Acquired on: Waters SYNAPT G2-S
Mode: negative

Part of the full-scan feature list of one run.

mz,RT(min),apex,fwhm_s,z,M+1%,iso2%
331.095,1.55,1.3e3,5,-,-,-
305.044,1.55,1.2e3,4,-,-,-
266.033,1.55,1.0e3,6,-,-,-
155.034,1.55,7.8e2,7,-,-,-
128.071,1.55,7.3e2,14,-,-,-
260.070,1.55,7.3e2,5,-,-,-
382.118,1.55,2.4e2,8,-,-,-
540.240,1.57,1.9e3,4,-,-,-
205.034,1.57,1.9e3,4,-,-,-
280.973,1.57,1.5e3,5,-,-,-
440.082,1.57,1.4e3,5,-,-,-
260.987,1.57,1.4e3,5,-,-,-
296.947,1.57,1.2e3,5,-,-,-
227.055,1.57,1.0e3,4,-,-,-
145.050,1.57,9.9e2,4,-,-,-
389.109,1.57,9.6e2,3,-,-,-
121.029,1.57,7.3e2,10,-,-,-
300.119,1.57,4.8e2,7,-,-,-
341.147,1.57,4.7e2,11,-,-,-
100.076,1.57,4.6e2,18,-,-,-
140.034,1.57,2.1e2,7,-,-,-
232.081,1.59,1.8e3,10,-,-,-
172.061,1.59,1.6e3,9,-,-,-
187.006,1.59,1.3e3,6,-,-,-
215.001,1.59,8.1e2,9,-,-,-
290.032,1.59,5.8e2,5,-,-,-
477.094,1.59,5.4e2,4,-,-,-
441.119,1.59,4.4e2,9,-,-,-
249.097,1.59,4.2e2,8,-,-,-
125.060,1.59,3.3e2,11,-,-,-
220.975,1.60,2.3e3,4,-,-,-
493.078,1.60,8.7e2,5,-,-,-
274.038,1.60,3.5e2,8,-,-,-
230.067,1.60,2.7e2,12,-,-,-
363.093,1.60,2.5e2,10,-,-,-
279.072,1.60,2.2e2,12,-,-,-
267.072,1.62,3.6e3,4,-,-,-
244.082,1.62,3.4e3,4,-,-,-
211.071,1.62,3.2e3,3,-,-,-
301.997,1.62,2.7e3,3,-,-,-
184.060,1.62,2.4e3,4,-,-,-
116.071,1.62,1.4e3,5,-,-,-
275.023,1.62,1.3e3,5,-,-,-
204.077,1.62,9.9e2,6,-,-,-
359.060,1.62,8.4e2,5,-,-,-
260.077,1.62,5.4e2,8,-,-,-
276.017,1.62,4.8e2,12,-,-,-
306.119,1.62,3.2e2,7,-,-,-
224.056,1.64,2.2e3,6,-,-,-
336.072,1.64,2.1e3,7,-,-,-
360.093,1.64,1.9e3,5,-,-,-
239.067,1.64,1.4e3,7,-,-,-
234.990,1.64,1.3e3,6,-,-,-
375.129,1.64,1.0e3,8,-,-,-
179.055,1.64,1.0e3,7,-,-,-
497.114,1.64,8.5e2,8,-,-,-
285.108,1.64,4.0e2,7,-,-,-
663.130,1.64,3.8e2,5,-,-,-
340.106,1.64,2.8e2,5,-,-,-
250.075,1.65,3.8e3,8,-,-,-
139.039,1.65,3.7e3,5,1,8,-
191.001,1.65,3.7e3,4,-,-,-
339.068,1.65,2.7e3,5,-,-,-
245.060,1.65,2.1e3,7,-,-,-
642.129,1.65,2.1e3,4,-,-,-
143.034,1.65,1.9e3,5,-,-,-
340.068,1.65,1.8e3,8,-,-,-
213.087,1.65,1.6e3,6,-,-,-
320.091,1.65,1.6e3,4,-,-,-
279.016,1.65,1.0e3,5,-,-,-
418.128,1.65,1.0e3,8,-,-,-
335.096,1.65,9.9e2,7,-,-,-
505.117,1.65,9.2e2,8,-,-,-
333.081,1.65,4.0e2,10,-,-,-
185.044,1.65,4.0e2,9,-,-,-
281.123,1.68,3.4e3,6,-,-,-
381.012,1.68,2.5e3,27,1,15,-
373.113,1.68,2.4e3,11,-,-,-
273.060,1.68,2.1e3,6,-,-,-
582.253,1.68,1.5e3,4,-,-,-
213.039,1.68,1.3e3,8,-,-,-
405.138,1.68,9.7e2,7,-,-,-
369.041,1.68,8.2e2,9,-,-,-
250.073,1.68,7.7e2,10,-,-,-
315.118,1.68,6.3e2,5,-,-,-
166.050,1.68,5.2e2,20,-,-,-
242.066,1.68,5.0e2,10,-,-,-
264.078,1.68,2.6e2,18,-,-,-
296.098,1.70,3.5e3,5,-,-,-
415.087,1.70,2.4e3,6,-,-,-
170.081,1.70,1.1e3,7,-,-,-
267.054,1.70,1.0e3,8,-,-,-
299.037,1.70,8.6e2,10,-,-,-
597.158,1.70,7.7e2,7,-,-,-
286.092,1.70,6.9e2,7,-,-,-
435.077,1.70,6.8e2,7,-,-,-
348.085,1.70,4.8e2,11,-,-,-
470.094,1.70,4.6e2,10,-,-,-
409.044,1.72,3.4e3,3,-,-,-
293.087,1.72,3.2e3,4,-,-,-
243.134,1.72,3.1e3,5,-,-,-
291.017,1.72,3.0e3,4,-,-,-
214.071,1.72,2.9e3,4,-,-,-
247.076,1.72,2.9e3,6,-,-,-
419.118,1.72,2.8e3,6,-,-,-
230.012,1.72,2.3e3,5,-,-,-
491.102,1.72,1.7e3,3,-,-,-
283.042,1.72,1.2e3,5,-,-,-
239.055,1.72,1.2e3,7,-,-,-
312.071,1.72,8.3e2,4,-,-,-
375.089,1.72,7.8e2,10,-,-,-
380.096,1.72,6.0e2,8,-,-,-
300.156,1.72,6.0e2,11,-,-,-
123.008,1.72,4.0e2,5,-,-,-
388.085,1.72,3.9e2,5,-,-,-
252.087,1.73,3.8e3,5,-,-,-
471.161,1.73,3.6e3,4,-,-,-
245.113,1.73,3.4e3,9,-,-,-
352.112,1.73,3.3e3,5,-,-,-
303.118,1.73,3.3e3,6,-,-,-
115.039,1.73,2.6e3,5,-,-,-
202.071,1.73,2.3e3,4,-,-,-
129.055,1.73,2.3e3,4,-,-,-
334.104,1.73,2.3e3,3,-,-,-
256.081,1.73,1.9e3,5,-,-,-
295.093,1.73,1.6e3,5,-,-,-
289.055,1.73,1.4e3,5,-,-,-
246.007,1.73,1.4e3,8,-,-,-
351.129,1.73,1.4e3,12,-,-,-
228.086,1.73,1.4e3,3,-,-,-
227.066,1.73,1.3e3,7,-,-,-
503.138,1.73,1.3e3,9,-,-,-
187.060,1.73,1.2e3,17,-,-,-
257.066,1.73,8.5e2,8,-,-,-
445.096,1.73,7.0e2,12,-,-,-
155.034,1.73,6.7e2,8,-,-,-
607.147,1.73,5.7e2,5,-,-,-
149.025,1.73,4.5e2,12,-,-,-
112.011,1.73,4.0e2,13,-,-,-
382.015,1.73,3.9e2,23,-,-,-
183.065,1.75,3.1e3,4,-,-,-
347.144,1.75,2.9e3,8,-,-,-
331.102,1.75,2.6e3,5,-,-,-
173.008,1.75,2.5e3,5,-,-,-
103.003,1.75,2.2e3,4,-,-,-
218.012,1.75,2.0e3,7,-,-,-
377.107,1.75,1.8e3,7,-,-,-
425.075,1.75,1.7e3,5,-,-,-
271.990,1.75,1.6e3,13,-,-,-
157.013,1.75,1.3e3,5,-,-,-
117.018,1.75,1.3e3,3,-,-,-
101.060,1.75,1.1e3,4,-,-,-
169.049,1.75,1.1e3,10,-,-,-
304.062,1.75,7.2e2,5,-,-,-
488.087,1.75,7.0e2,4,-,-,-
234.971,1.75,6.8e2,5,-,-,-
217.071,1.75,5.9e2,13,-,-,-
115.003,1.75,5.5e2,5,-,-,-
276.054,1.77,3.5e3,5,-,-,-
359.061,1.77,3.1e3,9,-,-,-
345.081,1.77,3.1e3,6,-,-,-
341.088,1.77,3.1e3,5,-,-,-
305.043,1.77,2.3e3,9,-,-,-
232.027,1.77,2.2e3,7,-,-,-
323.133,1.77,2.0e3,4,-,-,-
141.018,1.77,1.7e3,5,-,-,-
241.045,1.77,1.6e3,3,-,-,-
288.107,1.77,1.3e3,10,-,-,-
349.111,1.77,1.2e3,10,-,-,-
341.145,1.77,1.2e3,9,-,-,-
231.050,1.77,1.1e3,4,-,-,-
261.054,1.77,9.4e2,8,-,-,-
262.038,1.77,9.0e2,5,-,-,-
387.091,1.77,7.9e2,11,-,-,-
393.047,1.77,7.3e2,7,-,-,-
374.118,1.77,6.9e2,6,-,-,-
183.077,1.77,6.4e2,11,-,-,-
337.112,1.77,6.1e2,6,-,-,-
159.065,1.77,6.1e2,13,-,-,-
361.075,1.77,5.3e2,11,-,-,-
563.160,1.79,2.5e3,5,1,21,-
175.060,1.79,2.3e3,7,-,-,-
605.135,1.79,2.3e3,6,-,-,-
319.060,1.79,2.2e3,7,-,-,-
200.092,1.79,2.1e3,12,-,-,-
383.101,1.79,2.0e3,3,-,-,-
229.974,1.79,1.7e3,3,-,-,-
147.011,1.79,1.4e3,8,-,-,-
273.145,1.79,1.2e3,8,-,-,-
243.991,1.79,1.1e3,6,-,-,-
431.118,1.79,7.1e2,13,-,-,-
310.095,1.80,3.7e3,4,-,-,-
172.060,1.80,3.3e3,6,-,-,-
143.034,1.80,2.8e3,3,-,-,-
329.050,1.80,2.8e3,6,-,-,-
308.124,1.80,2.7e3,3,-,-,-
178.983,1.80,2.4e3,8,-,-,-
253.119,1.80,2.0e3,5,-,-,-
234.043,1.80,2.0e3,3,-,-,-
403.124,1.80,1.7e3,10,-,-,-
